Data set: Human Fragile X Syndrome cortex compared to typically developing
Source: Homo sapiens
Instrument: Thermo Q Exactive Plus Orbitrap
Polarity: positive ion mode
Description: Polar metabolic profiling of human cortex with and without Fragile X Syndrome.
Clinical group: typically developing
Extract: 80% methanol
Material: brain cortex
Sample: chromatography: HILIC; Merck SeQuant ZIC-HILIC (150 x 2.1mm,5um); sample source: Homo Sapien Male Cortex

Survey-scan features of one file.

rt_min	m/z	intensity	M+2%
13.73	271.227	3.5e4	-
13.75	86.006	4.9e4	-
13.75	127.087	4.5e4	-
13.78	659.825	7.9e4	-
13.78	140.126	3.8e4	-
13.80	203.006	9.8e4	-
13.80	159.075	4.9e4	-
13.80	139.050	4.9e4	-
13.80	118.091	4.6e4	-
13.83	202.217	3.8e4	-
13.83	249.185	3.4e4	-
13.85	659.747	1.1e5	-
13.85	933.773	6.7e4	-
13.85	98.060	3.7e4	-
13.88	142.948	1.2e5	-
13.88	201.972	5.8e4	-
13.88	172.112	4.2e4	-
13.88	365.207	3.6e4	-
13.88	109.076	3.5e4	-
13.90	118.090	5.1e4	-
13.97	220.925	1.1e5	-
13.97	182.928	3.8e4	-
13.97	115.964	3.7e4	-
13.97	156.050	3.6e4	-
13.97	164.067	3.4e4	-
14.00	933.662	8.9e4	-
14.00	133.097	7.5e4	-
14.00	651.052	5.8e4	-
14.00	884.734	5.6e4	-
14.00	169.086	3.5e4	-
14.02	933.497	4.8e4	-
14.02	79.022	4.0e4	-
14.02	152.107	3.9e4	-
14.02	153.091	3.5e4	-
14.02	536.165	3.3e4	-
14.05	99.092	6.9e4	-
14.05	988.584	5.8e4	-
14.05	118.090	5.1e4	-
14.05	252.170	4.8e4	-
14.05	74.099	4.1e4	-
14.05	123.117	3.7e4	-
14.05	212.087	3.5e4	-
14.05	400.243	3.3e4	-
14.05	101.071	3.0e4	-
14.07	933.940	1.2e5	-
14.07	118.069	4.0e4	-
14.07	226.180	3.4e4	-
14.07	235.205	3.2e4	-
14.07	148.060	3.2e4	-
14.10	325.143	3.3e4	-
14.10	100.040	2.9e4	-
14.12	659.824	8.4e4	-
14.12	161.980	6.0e4	-
14.12	155.982	4.8e4	-
14.12	177.958	4.0e4	-
14.12	154.086	3.7e4	-
14.17	305.218	8.7e4	-
14.17	705.222	6.7e4	-
14.17	222.112	5.3e4	-
14.17	122.071	4.9e4	-
14.17	220.133	3.6e4	-
14.19	133.086	4.0e4	-
14.19	136.076	3.9e4	-
14.22	714.558	4.2e4	-
14.22	154.948	4.0e4	-
14.24	186.185	3.9e4	-
14.24	839.710	3.8e4	-
14.24	180.138	3.2e4	-
14.27	193.095	4.2e4	-
14.27	181.031	4.2e4	-
14.29	933.776	7.5e4	-
14.29	186.912	3.3e4	-
14.31	183.102	4.6e4	-
14.31	202.922	4.3e4	-
14.31	182.009	3.8e4	-
14.31	166.046	3.8e4	-
14.31	383.217	3.5e4	-
14.34	99.056	3.0e4	-
14.36	840.498	5.6e4	-
14.36	714.641	4.7e4	-
14.36	192.138	3.7e4	-
14.36	203.052	3.3e4	-
14.36	154.086	3.3e4	-
14.39	118.090	4.6e4	-
14.41	164.128	4.8e4	-
14.41	129.070	4.0e4	-
14.41	166.123	4.0e4	-
14.41	374.903	3.4e4	-
14.41	138.091	3.3e4	-
14.44	124.043	6.2e4	-
14.44	154.123	3.7e4	-
14.44	176.961	3.4e4	-
14.46	988.701	6.7e4	-
14.46	164.115	3.9e4	-
14.46	120.066	3.7e4	-
14.46	212.087	3.5e4	-
14.46	365.207	3.5e4	-
14.49	536.165	4.1e4	-
14.49	235.205	3.4e4	-
14.51	98.072	4.0e4	-
14.51	174.149	3.6e4	-
14.53	123.117	3.7e4	-
14.53	140.004	3.7e4	-
14.53	206.067	3.1e4	-
14.56	884.628	4.7e4	-
14.61	154.948	5.3e4	-
14.61	271.226	4.5e4	-
14.61	160.170	4.3e4	-
14.61	252.170	3.6e4	-
14.63	180.138	4.4e4	-
14.63	325.143	3.8e4	-
14.63	182.928	3.7e4	-
14.66	180.067	4.0e4	-
14.68	212.105	4.4e4	-
14.68	168.138	4.0e4	-
14.68	166.046	2.8e4	-
14.70	144.065	4.4e4	-
14.73	137.107	3.4e4	-
14.75	150.091	3.4e4	-
14.75	203.053	3.2e4	-
14.78	173.081	3.7e4	-
14.80	137.025	3.8e4	-
14.80	202.107	3.3e4	-
14.83	140.126	3.7e4	-
14.85	112.051	3.6e4	-
14.85	154.086	3.2e4	-
14.90	166.123	4.3e4	-
14.90	186.185	4.0e4	-
14.90	115.964	3.0e4	-
14.92	212.087	5.7e4	-
14.92	166.046	4.1e4	-
14.92	155.118	4.1e4	-
14.92	79.022	3.8e4	-
14.92	351.937	3.0e4	-
14.95	275.207	1.1e5	-
14.95	107.086	4.4e4	-
14.97	420.331	3.5e4	-
15.00	933.828	4.6e4	-
15.00	242.175	4.3e4	-
15.02	118.091	5.7e4	-
15.02	212.105	5.0e4	-
15.05	202.107	3.8e4	-
15.05	144.102	3.6e4	-
15.05	136.087	3.2e4	-
15.07	115.054	3.9e4	-
15.09	365.207	3.9e4	-
15.12	186.185	4.2e4	-
15.12	154.123	2.9e4	-
15.14	126.091	4.1e4	-
15.14	325.143	3.0e4	-
15.17	115.964	3.7e4	-
15.17	146.154	3.6e4	-
15.17	150.091	3.3e4	-
15.19	92.058	4.1e4	-
15.19	536.164	3.5e4	-
15.22	118.083	5.6e4	-
15.22	161.980	4.0e4	-
15.22	181.031	4.0e4	-
15.22	164.067	3.0e4	-
15.24	118.098	3.4e4	-
15.26	933.773	8.3e4	-
15.26	155.107	4.4e4	-
15.29	225.196	3.4e4	-
15.29	173.081	3.3e4	-
15.29	153.091	3.3e4	-
15.31	249.185	3.7e4	-
15.34	319.234	3.8e4	-
15.34	180.067	3.5e4	-
15.34	98.060	3.3e4	-
15.34	140.126	3.3e4	-
15.36	126.055	4.0e4	-
15.36	127.123	4.0e4	-
15.36	107.086	3.8e4	-
15.39	112.076	4.2e4	-
15.39	154.123	3.8e4	-
15.39	112.051	3.5e4	-
15.39	137.025	3.4e4	-
15.41	213.138	3.9e4	-
15.44	138.091	3.9e4	-
15.44	220.133	3.6e4	-
15.46	212.105	5.1e4	-
15.46	325.143	3.9e4	-
15.48	659.747	5.2e4	-
15.48	749.922	4.7e4	-
15.48	109.076	4.7e4	-
15.48	206.067	3.1e4	-
15.48	167.107	2.6e4	-
15.51	129.048	4.8e4	-
15.51	73.077	3.8e4	-
15.53	536.165	3.4e4	-
15.53	192.138	3.2e4	-
15.56	102.103	4.4e4	-
15.56	136.112	4.1e4	-
15.58	85.051	3.2e4	-
15.65	101.071	4.3e4	-
15.65	610.183	3.4e4	-
15.68	132.077	4.8e5	-
15.68	148.060	3.9e4	-
15.68	155.118	3.3e4	-
15.70	160.116	3.0e4	-
